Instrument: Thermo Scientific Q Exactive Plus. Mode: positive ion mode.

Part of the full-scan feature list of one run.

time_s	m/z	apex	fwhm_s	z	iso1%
445	635.3841	2.9e6	3	1	30
445	680.4417	1.1e6	3	1	36
445	657.3658	5.8e5	3	-	-
445	355.2455	5.5e5	3	2	41
446	460.3112	7.0e5	7	-	-
447	362.2535	1.8e6	3	2	39
447	316.1804	9.0e5	4	2	34
447	324.6936	4.7e5	4	2	27
447	504.3007	3.6e6	4	1	24
449	188.0705	2.8e6	5	1	11
449	160.0757	2.4e6	5	1	11
449	130.0650	2.3e6	5	-	-
449	578.3739	8.6e5	4	1	30
449	118.0650	6.3e5	5	-	-
449	146.0599	4.7e5	5	-	-
450	251.1852	3.4e6	8	1	13
450	131.0854	6.2e5	5	1	12
450	649.3632	5.2e5	8	-	-
450	369.7279	4.8e5	10	2	48
451	387.2458	1.1e6	10	2	42
451	377.2330	9.2e5	4	2	38
452	342.2121	4.1e6	6	2	31
452	333.6987	2.2e6	6	2	29
453	325.1855	1.5e6	6	2	31
454	307.1650	1.3e6	5	1	16
454	474.2901	6.4e5	6	1	19
454	518.2798	4.6e5	16	1	24
454	522.1201	1.8e6	4	1	23
454	384.1470	1.1e6	4	1	16
454	680.3693	7.4e5	13	1	36
454	735.4992	5.1e5	10	1	37
455	270.1699	5.6e5	3	-	-
456	371.2516	1.2e6	5	2	36
456	83.2784	5.5e5	12	-	-
456	724.4676	4.8e5	5	1	44
457	679.4104	2.1e6	4	1	33
457	386.2747	6.0e5	9	1	18
457	359.7134	5.6e5	5	2	39
458	417.2162	1.9e6	4	1	21
458	534.3473	4.7e5	4	1	31
458	710.4161	3.0e6	10	1	35
458	338.1934	1.5e6	4	2	30
458	346.7066	9.3e5	4	2	24
459	375.2810	7.4e5	9	-	-
460	409.2591	1.1e6	9	2	43
460	659.3556	1.1e6	3	2	82
460	549.3736	5.3e5	3	-	-
461	299.1126	2.3e6	4	1	17
461	237.0758	1.1e6	4	1	11
461	383.2424	7.8e5	4	1	30
461	622.4003	6.4e5	5	1	38
461	504.3373	5.4e5	7	1	33
462	563.3898	1.7e6	3	1	30
462	361.2458	1.5e6	12	2	42
462	83.0493	1.4e6	4	-	-
462	399.2462	1.0e6	5	2	39
462	321.0944	1.0e6	4	1	16
462	316.1391	8.5e5	5	1	15
462	721.4837	7.9e5	3	1	40
462	193.0495	5.6e5	5	-	-
462	391.7407	5.5e5	9	2	40
462	615.8394	4.9e5	4	2	69
462	127.0753	4.9e5	6	-	-
462	548.3269	3.2e6	4	1	25
464	355.7121	3.5e6	9	2	31
464	347.1989	1.9e6	7	2	35
465	391.2743	3.1e6	3	2	47
465	337.1758	6.3e5	5	1	17
465	400.2539	5.6e5	13	-	-
466	371.2159	5.6e5	12	2	38
467	393.2641	2.1e6	3	2	39
467	723.4367	8.8e5	4	1	36
467	381.7265	7.1e5	3	2	28
467	768.4944	6.3e5	3	1	31
467	82.2727	5.0e5	3	-	-
469	360.2064	1.4e6	4	2	44
469	431.2726	1.2e6	9	2	34
469	321.1441	1.0e6	7	-	-
469	368.7203	8.5e5	3	-	-
469	755.4458	8.0e5	9	-	-
469	721.4836	7.8e5	3	1	39
469	518.3164	6.8e5	3	-	-
469	577.4053	1.5e6	2	1	36
470	83.0493	2.7e6	5	-	-
470	93.8137	1.6e6	2	-	-
470	303.1699	1.0e6	5	-	-
470	413.7539	7.1e5	8	-	-
470	127.0751	6.9e5	5	-	-
471	83.2783	3.8e6	5	-	-
471	310.2098	1.8e6	5	2	42
471	97.4247	1.8e6	2	-	-
471	591.4201	1.6e6	4	1	39
471	83.3898	1.5e6	5	-	-
471	375.0195	1.4e6	5	2	45
471	375.4938	1.4e6	5	-	-
471	424.1901	1.3e6	4	-	-
471	93.8772	1.3e6	4	-	-
471	115.0754	1.2e6	5	-	-
471	83.0481	1.2e6	4	-	-
471	93.9392	8.3e5	5	-	-
471	93.8755	7.1e5	4	-	-
471	83.3884	6.7e5	5	-	-
471	89.5066	6.4e5	4	-	-
471	296.2141	5.8e5	5	-	-
471	374.2550	5.0e5	5	-	-
471	374.4886	4.9e5	5	-	-
471	115.0732	4.8e5	4	-	-
471	578.3731	4.6e5	3	-	-
472	83.2769	1.6e6	5	-	-
472	375.0251	1.2e6	5	2	53
472	421.2575	1.0e6	4	2	32
472	253.1506	6.8e5	3	-	-
473	754.4420	2.2e6	9	-	-
473	387.2414	9.2e5	9	-	-
473	666.4266	6.6e5	4	-	-
473	380.1985	5.9e5	5	-	-
473	295.2117	4.8e5	12	-	-
473	375.5043	5.5e5	7	2	55
473	430.2996	5.4e5	8	-	-
474	146.0598	3.6e6	5	-	-
475	369.2118	2.5e6	7	2	39
476	592.3533	3.3e6	4	1	28
476	449.1438	4.9e5	3	-	-
476	494.2064	4.9e5	3	-	-
476	303.0859	4.7e5	4	-	-
476	442.1637	1.5e6	3	1	26
476	569.3287	5.2e5	4	-	-
477	415.2770	2.0e6	4	2	39
477	393.2283	1.2e6	11	2	43
477	403.7388	5.6e5	4	2	37
477	767.4628	4.7e5	5	1	37
478	424.1897	1.1e6	4	1	27
478	453.2851	1.1e6	10	2	39
478	118.0650	9.9e5	6	-	-
479	382.2194	1.3e6	4	2	35
479	798.4684	1.1e6	9	-	-
479	163.1328	8.1e5	7	1	8
479	390.7328	6.6e5	4	-	-
480	380.1999	4.9e5	3	-	-
481	443.2720	8.4e5	4	2	44
482	444.2800	5.7e5	6	-	-
483	364.2433	6.7e5	4	2	34
483	562.3426	5.3e5	6	1	23
484	383.2588	7.2e5	3	2	48
484	343.1387	3.3e6	4	1	16
484	391.2248	2.2e6	6	2	44
484	365.1206	2.2e6	4	1	19
484	388.1964	1.9e6	5	1	21
484	237.0757	1.5e6	3	1	12
484	422.2669	6.7e5	8	2	38
485	416.1338	1.2e6	6	1	25
487	828.5153	3.3e6	4	1	41
487	437.2904	1.6e6	4	2	40
487	243.0878	5.9e5	4	-	-
487	425.7524	5.6e5	4	2	42
487	346.2408	5.6e5	3	2	34
488	415.2416	1.3e6	11	2	37
488	636.3798	2.0e6	5	1	32
488	404.2328	1.3e6	4	2	35
488	327.1803	6.5e5	4	1	16
488	412.7460	5.5e5	5	-	-
489	475.2984	8.2e5	10	2	45
490	321.1446	8.3e5	4	1	18
490	465.2854	5.9e5	4	2	46
492	842.4949	7.0e5	9	1	37
493	386.2565	7.2e5	4	2	36
494	413.2380	2.1e6	6	2	41
494	119.0491	4.9e5	5	-	-
495	872.5415	3.2e6	3	1	43
495	459.3033	1.7e6	4	2	40
495	447.7654	6.3e5	4	2	40
496	606.3688	6.1e5	6	1	26
496	437.2545	1.5e6	10	2	39
496	337.1756	1.1e6	4	1	16
496	497.3113	8.4e5	10	2	53
497	426.2458	1.3e6	3	2	43
497	434.7590	4.8e5	4	-	-
500	680.4062	1.7e6	4	1	30
501	253.1509	6.5e5	4	2	28
501	229.1437	5.1e5	4	1	10
502	408.2695	7.3e5	5	2	41
502	466.2933	4.7e5	6	2	55
503	435.2511	2.3e6	6	2	45
504	387.1647	2.8e6	4	1	20
504	432.2227	1.6e6	6	1	18
504	409.1466	1.6e6	5	1	22
504	916.5678	1.6e6	4	1	46
504	481.3164	1.3e6	4	2	50
504	237.0754	6.3e5	4	-	-
504	469.7781	5.8e5	4	2	48
504	349.2201	1.1e6	8	2	37
504	340.7069	6.0e5	4	2	31
505	519.3243	7.9e5	10	2	50
506	459.2675	1.5e6	10	2	49
506	448.2590	9.6e5	4	2	43
506	400.2904	5.0e5	7	1	19
506	930.5469	4.7e5	7	1	42
507	650.3951	6.0e5	5	1	32
509	537.3894	4.7e5	3	1	31
510	383.2588	4.0e6	3	2	41
